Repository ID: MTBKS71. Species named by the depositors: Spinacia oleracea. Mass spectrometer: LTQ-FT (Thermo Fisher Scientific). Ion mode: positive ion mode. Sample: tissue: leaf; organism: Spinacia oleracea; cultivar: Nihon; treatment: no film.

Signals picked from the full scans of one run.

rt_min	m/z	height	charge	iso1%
28.63	502.570	8.5e3	-	-
28.66	823.377	2.2e4	1	48
28.66	789.746	1.3e4	-	-
28.66	614.249	1.3e4	-	-
28.66	652.372	1.2e4	-	-
28.66	551.854	8.6e3	-	-
28.66	249.206	7.9e3	-	-
28.66	425.254	7.8e3	-	-
28.68	552.860	9.9e3	-	-
28.68	821.326	7.5e3	-	-
28.74	789.793	8.7e3	-	-
28.74	809.397	7.9e3	-	-
28.74	811.390	7.3e3	-	-
28.77	691.014	1.6e4	-	-
28.77	614.238	1.5e4	-	-
28.77	394.870	1.2e4	-	-
28.79	469.354	2.2e4	1	27
28.79	614.223	1.4e4	-	-
28.79	425.234	8.6e3	-	-
28.79	739.340	7.4e3	-	-
28.82	249.206	8.1e3	-	-
28.85	1204.628	1.3e4	-	-
28.85	971.451	1.1e4	1	53
28.85	1205.129	7.3e3	-	-
28.88	691.033	1.7e4	-	-
28.88	1382.019	1.2e4	-	-
28.88	1105.628	1.1e4	-	-
28.88	921.369	1.1e4	-	-
28.91	344.150	1.6e4	-	-
28.91	1140.659	1.3e4	-	-
28.91	460.710	1.1e4	-	-
28.91	308.001	1.1e4	-	-
28.94	969.952	2.5e4	-	-
28.94	350.117	2.3e4	-	-
28.97	1211.439	9.1e3	-	-
28.97	692.964	8.3e3	-	-
28.97	539.604	8.1e3	-	-
28.97	359.732	7.8e3	-	-
29.00	1277.584	2.1e4	1	82
29.00	1426.654	2.0e4	1	68
29.00	541.282	1.6e4	-	-
29.00	968.950	1.4e4	-	-
29.00	308.001	1.4e4	-	-
29.00	1043.061	1.3e4	-	-
29.00	394.878	1.1e4	-	-
29.00	810.625	7.5e3	-	-
29.03	614.230	1.9e4	-	-
29.03	1042.731	1.5e4	-	-
29.03	789.715	1.3e4	-	-
29.03	692.823	1.3e4	-	-
29.03	692.537	1.0e4	-	-
29.03	378.030	8.6e3	-	-
29.06	691.020	2.3e4	-	-
29.06	614.244	2.1e4	-	-
29.06	552.822	1.9e4	-	-
29.06	789.731	1.8e4	-	-
29.06	394.874	1.3e4	-	-
29.06	502.566	1.3e4	-	-
29.06	460.686	1.2e4	-	-
29.06	1359.111	1.1e4	-	-
29.06	692.680	1.1e4	-	-
29.06	425.249	1.0e4	-	-
29.06	693.108	1.0e4	-	-
29.06	692.967	8.8e3	-	-
29.06	394.868	8.4e3	-	-
29.06	368.550	8.0e3	-	-
29.06	460.679	7.4e3	-	-
29.09	676.372	2.0e4	-	-
29.09	679.370	1.4e4	1	38
29.09	976.477	1.3e4	-	-
29.09	612.210	1.0e4	-	-
29.09	701.773	9.5e3	-	-
29.09	266.233	8.2e3	-	-
29.13	1013.498	2.3e4	1	42
29.13	1025.720	1.5e4	3	124
29.13	789.760	1.4e4	-	-
29.13	999.482	1.0e4	1	72
29.13	976.812	8.8e3	-	-
29.13	1062.073	8.6e3	-	-
29.13	1062.406	8.2e3	-	-
29.13	503.337	7.4e3	-	-
29.17	1062.238	1.6e4	-	-
29.17	309.998	1.4e4	-	-
29.20	1012.970	2.9e4	-	-
29.20	1013.172	2.7e4	-	-
29.20	1012.771	2.5e4	1	48
29.20	845.145	1.5e4	-	-
29.20	969.953	9.6e3	-	-
29.23	1013.372	2.3e4	-	-
29.23	843.975	2.1e4	1	61
29.23	1013.575	1.4e4	-	-
29.23	781.439	8.8e3	-	-
29.26	1277.584	2.8e4	1	76
29.26	844.975	2.4e4	-	-
29.26	1076.565	1.5e4	-	-
29.26	614.254	1.5e4	-	-
29.26	439.358	1.5e4	-	-
29.26	610.213	1.0e4	-	-
29.29	897.487	2.2e4	-	-
29.29	1059.540	1.4e4	-	-
29.32	614.272	1.8e4	-	-
29.35	1192.580	1.9e4	1	42
29.35	1013.497	1.3e4	1	37
29.35	394.893	1.2e4	-	-
29.35	425.269	1.2e4	-	-
29.35	460.709	1.2e4	-	-
29.35	921.392	1.1e4	-	-
29.35	1105.661	1.0e4	-	-
29.35	368.567	9.4e3	-	-
29.35	818.414	7.5e3	1	42
29.38	614.263	1.9e4	-	-
29.38	502.583	1.1e4	-	-
29.38	460.701	1.0e4	-	-
29.38	551.854	8.7e3	-	-
29.41	691.046	1.9e4	-	-
29.41	552.838	1.6e4	-	-
29.41	394.888	1.2e4	-	-
29.41	425.262	1.1e4	-	-
29.44	460.695	9.4e3	-	-
29.47	691.028	1.9e4	-	-
29.47	614.249	1.7e4	-	-
29.47	789.743	1.3e4	-	-
29.47	839.409	8.6e3	-	-
29.47	539.597	7.6e3	-	-
29.50	541.282	2.2e4	-	-
29.50	308.001	1.2e4	-	-
29.50	394.870	9.6e3	-	-
29.50	460.680	7.5e3	-	-
29.53	394.876	1.1e4	-	-
29.53	921.356	1.1e4	-	-
29.56	333.061	8.7e3	-	-
29.56	470.357	7.6e3	-	-
29.56	378.030	7.6e3	-	-
29.62	614.267	1.8e4	-	-
29.62	425.264	9.3e3	-	-
29.65	394.886	8.0e3	-	-
29.71	541.282	2.1e4	3	50
29.71	382.030	8.4e3	-	-
29.77	502.589	1.2e4	-	-
29.77	394.895	1.2e4	-	-
29.77	921.399	1.2e4	-	-
29.77	425.268	1.1e4	-	-
29.80	614.276	1.9e4	-	-
29.80	563.104	9.0e3	-	-
29.80	368.569	7.8e3	-	-
29.83	382.030	7.3e3	-	-
29.86	309.998	1.2e4	-	-
29.88	691.059	1.9e4	-	-
29.91	789.773	1.6e4	-	-
29.91	552.850	1.5e4	-	-
29.91	381.036	1.3e4	-	-
29.91	425.271	1.1e4	-	-
29.91	460.709	1.1e4	-	-
29.91	1382.065	1.1e4	-	-
29.91	1105.669	1.1e4	-	-
29.94	552.832	1.4e4	-	-
29.94	425.255	1.0e4	-	-
29.97	551.353	1.4e4	-	-
29.97	308.001	1.3e4	-	-
30.00	1105.694	9.4e3	-	-
30.00	812.413	8.8e3	-	-
30.00	425.278	8.5e3	-	-
30.00	460.714	7.9e3	-	-
30.00	359.737	7.8e3	-	-
30.03	691.071	1.6e4	-	-
30.03	614.286	1.6e4	-	-
30.03	789.793	1.2e4	-	-
30.03	378.030	7.7e3	-	-
30.06	350.117	2.7e4	-	-
30.06	1045.366	2.1e4	-	-
30.06	1044.767	2.0e4	1	35
30.06	809.397	1.2e4	-	-
30.06	551.854	1.1e4	-	-
30.06	1044.566	8.7e3	-	-
30.09	236.184	2.4e4	-	-
30.09	663.304	2.4e4	1	39
30.09	679.299	1.7e4	1	42
30.09	552.858	1.6e4	-	-
30.09	1045.565	1.3e4	-	-
30.09	502.599	1.0e4	-	-
30.12	1044.967	2.5e4	-	-
30.15	1045.168	2.6e4	-	-
30.15	1155.846	2.5e4	3	166
30.15	974.531	1.0e4	-	-
30.17	1397.309	1.6e4	1	63
30.17	552.841	1.5e4	-	-
30.17	501.146	1.3e4	-	-
30.17	1382.048	1.2e4	-	-
30.17	502.583	1.2e4	-	-
30.17	368.560	8.9e3	-	-
30.20	691.046	1.9e4	-	-
30.20	614.265	1.8e4	-	-
30.20	789.763	1.5e4	-	-
30.20	1105.652	1.2e4	-	-
30.20	425.265	1.1e4	-	-
30.20	921.384	1.1e4	-	-
30.20	311.222	7.9e3	-	-
30.26	350.117	2.5e4	-	-
30.26	308.001	1.1e4	-	-
30.29	236.184	2.2e4	-	-
